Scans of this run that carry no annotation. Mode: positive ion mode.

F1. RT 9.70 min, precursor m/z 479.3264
98.984:262 100.987:31 106.949:62 116.992:42 124.923:29 135.002:38 247.085:35 282.291:34 311.139:85 329.135:35 343.995:36 434.996:43 465.419:42 479.324:999

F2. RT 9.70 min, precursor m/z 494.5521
98.983:999 158.965:408 176.152:208 190.024:352 231.223:304 233.022:200 252.035:200 267.169:552 295.223:224 327.174:272 375.209:256 407.246:216 433.248:184 457.338:288

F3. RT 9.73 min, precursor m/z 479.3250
80.973:24 98.984:164 124.936:81 126.939:24 245.011:22 254.283:34 282.824:19 311.145:100 311.186:47 374.171:25 391.062:22 431.351:34 435.375:43 479.325:999

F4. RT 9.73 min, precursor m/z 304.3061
84.081:138 91.052:145 92.060:176 147.055:182 155.964:182 168.035:163 236.018:157 302.719:138 304.303:999

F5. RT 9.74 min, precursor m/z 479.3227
80.951:46 98.983:149 124.938:125 128.952:34 162.045:29 208.058:53 214.260:39 258.302:29 311.133:106 324.066:35 431.343:29 435.361:80 436.360:30 479.324:999

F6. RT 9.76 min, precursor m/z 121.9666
82.063:489 121.966:999

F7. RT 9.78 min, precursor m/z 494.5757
98.957:248 98.983:999 117.092:188 145.092:235 158.961:590 190.905:188 233.227:201 270.323:181 380.817:228 431.187:188 457.337:248 477.815:194 488.181:261 492.547:322

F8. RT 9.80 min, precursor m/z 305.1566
82.027:41 102.071:41 149.100:64 168.045:128 180.965:51 190.022:75 212.241:45 232.112:71 265.183:53 303.136:47 303.183:34 305.156:999

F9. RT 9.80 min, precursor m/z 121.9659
108.069:999

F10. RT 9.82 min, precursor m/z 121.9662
95.059:999 121.968:557

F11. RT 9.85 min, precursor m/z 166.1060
83.062:21 107.054:23 123.091:36 124.087:999 125.080:84 125.106:26 126.056:24 126.101:24 137.083:21 148.087:84 150.064:29

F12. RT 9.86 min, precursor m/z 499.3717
87.036:95 118.084:108 133.024:363 140.075:102 162.066:92 190.898:153 226.956:204 437.219:111 440.978:102 457.336:340 458.354:108 496.337:134 497.573:124 499.372:999

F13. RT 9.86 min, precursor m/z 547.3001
124.936:182 152.007:91 167.070:110 175.021:91 212.045:79 233.034:129 307.821:104 403.226:79 479.322:999 480.337:280 481.256:85 482.185:97 494.005:85 545.397:160

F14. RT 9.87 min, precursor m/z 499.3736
133.022:298 162.997:48 185.156:46 226.956:47 294.952:39 299.156:44 362.923:53 411.257:37 411.314:81 457.292:56 457.341:107 496.374:52 496.577:170 499.371:999

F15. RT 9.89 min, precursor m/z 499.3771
133.024:204 258.011:35 291.220:31 365.437:63 370.050:35 377.147:36 412.321:51 457.345:162 458.338:43 495.554:35 496.391:51 496.575:193 497.342:45 499.374:999

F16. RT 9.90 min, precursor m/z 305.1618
91.051:364 104.009:333 113.059:208 121.032:447 147.017:208 168.040:291 190.021:749 191.016:291 212.238:999 217.112:354 257.093:312 258.001:187 303.107:312 303.143:645

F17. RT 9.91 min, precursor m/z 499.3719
80.947:75 90.976:75 116.995:91 151.035:91 184.889:72 226.951:150 317.009:85 335.005:78 458.344:106 496.338:100 496.568:229 497.342:257 497.382:132 499.374:999

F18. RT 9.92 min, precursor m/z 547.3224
185.897:78 213.920:68 233.016:63 264.268:56 271.163:78 373.325:85 479.324:999 479.396:83 480.327:268 494.005:66 504.965:66 514.504:93 545.223:85 545.370:295

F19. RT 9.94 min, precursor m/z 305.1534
87.975:56 91.053:198 144.850:39 169.032:149 170.031:140 190.015:181 213.239:98 303.142:208 305.157:999

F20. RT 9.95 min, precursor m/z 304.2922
91.053:999 133.099:347 148.019:623 154.009:420 190.020:666 191.011:347 212.243:637 213.231:376 244.143:290 258.907:478

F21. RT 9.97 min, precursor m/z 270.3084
85.101:615 135.009:999 188.109:512 189.113:436 196.134:743 202.048:692 227.265:487 242.121:717 268.172:487

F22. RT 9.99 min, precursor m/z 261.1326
90.975:111 116.988:72 127.033:67 135.073:50 158.967:80 165.109:53 187.968:94 204.112:92 261.130:999

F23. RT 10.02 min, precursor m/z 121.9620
95.062:190 112.861:169 121.966:999

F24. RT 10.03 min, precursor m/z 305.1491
90.980:312 91.053:468 155.965:297 158.962:265 168.035:671 170.001:281 200.096:328 201.134:390 212.237:999 215.003:375 239.000:343 303.076:359 303.149:578

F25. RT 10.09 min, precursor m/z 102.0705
101.070:999 101.877:45 102.072:186 102.091:59 102.128:310

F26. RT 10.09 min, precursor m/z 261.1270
88.972:47 90.980:35 91.978:44 124.087:37 158.970:35 179.100:33 192.119:40 261.131:999

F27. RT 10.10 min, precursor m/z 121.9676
83.057:53 121.965:999

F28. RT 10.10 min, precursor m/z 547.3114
142.953:77 199.176:85 239.082:80 311.133:120 446.981:77 479.320:999 480.335:268 481.302:77 486.119:74 544.387:154 544.778:88 545.373:316 545.506:162 547.310:393

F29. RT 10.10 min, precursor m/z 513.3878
80.949:242 126.069:162 147.036:558 185.886:154 236.994:147 283.279:184 302.982:140 346.686:206 369.014:257 452.234:147 457.340:169 493.012:184 510.405:154 513.383:999

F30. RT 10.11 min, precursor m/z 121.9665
95.059:254 108.077:330 121.965:999

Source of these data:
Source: Homo sapiens
MS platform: maXis
Study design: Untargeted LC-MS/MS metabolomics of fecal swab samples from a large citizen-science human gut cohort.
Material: feces
Extract: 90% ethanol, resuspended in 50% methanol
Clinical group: healthy
Study: AmericanGut3K dataset
Accession: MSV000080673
